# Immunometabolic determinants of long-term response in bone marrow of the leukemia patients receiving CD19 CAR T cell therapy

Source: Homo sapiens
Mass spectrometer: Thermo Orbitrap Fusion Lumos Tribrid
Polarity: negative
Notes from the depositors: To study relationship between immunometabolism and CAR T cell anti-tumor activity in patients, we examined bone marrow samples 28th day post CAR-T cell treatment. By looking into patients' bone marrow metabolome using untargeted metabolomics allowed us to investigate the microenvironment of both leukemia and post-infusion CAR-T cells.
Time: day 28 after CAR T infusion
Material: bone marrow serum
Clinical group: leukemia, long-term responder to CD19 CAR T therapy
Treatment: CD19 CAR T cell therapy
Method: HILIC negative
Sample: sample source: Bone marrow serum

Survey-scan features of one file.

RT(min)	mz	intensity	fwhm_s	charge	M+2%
8.49	314.0213	2.7e5	3	1	-
8.49	329.0871	2.0e5	5	-	-
8.49	125.0357	1.3e5	3	-	-
8.49	173.0091	1.2e5	5	-	-
8.49	493.1205	8.3e4	3	-	-
8.49	114.0276	8.1e4	3	-	-
8.50	161.0091	2.2e5	3	-	-
8.50	162.0155	2.0e5	3	-	-
8.50	649.2166	1.7e5	5	1	-
8.50	163.0248	1.1e5	9	-	-
8.50	74.0357	1.1e5	3	-	-
8.51	265.0207	1.3e5	6	-	-
8.51	205.0174	9.5e4	7	-	-
8.52	395.1162	3.9e5	3	1	-
8.52	203.0205	2.7e5	7	-	-
8.52	230.0394	1.9e5	5	-	-
8.52	371.0717	1.6e5	6	-	-
8.53	319.0271	9.4e5	3	1	8
8.53	188.1041	1.8e5	3	-	-
8.53	309.0682	1.5e5	7	-	-
8.53	397.0045	1.1e5	3	-	-
8.53	293.1144	1.0e5	3	-	-
8.53	378.9941	7.2e4	4	-	-
8.54	440.1378	3.5e5	3	1	-
8.55	74.0247	1.4e6	4	1	-
8.55	399.1111	3.7e5	3	1	-
8.55	272.9946	2.5e5	4	1	-
8.55	354.0897	2.4e5	4	1	-
8.55	279.9972	1.3e5	4	-	-
8.55	487.1787	1.0e5	4	1	-
8.55	415.6922	7.9e4	4	2	-
8.55	526.1360	7.1e4	2	-	-
8.56	278.0004	1.5e6	4	-	-
8.56	446.1520	2.2e5	4	1	-
8.56	358.0846	1.8e5	2	-	-
8.56	313.0632	1.5e5	3	-	-
8.56	182.0126	1.3e5	4	-	-
8.56	279.0003	1.3e5	4	1	-
8.56	320.0476	9.5e4	4	-	-
8.56	481.1142	8.6e4	3	-	-
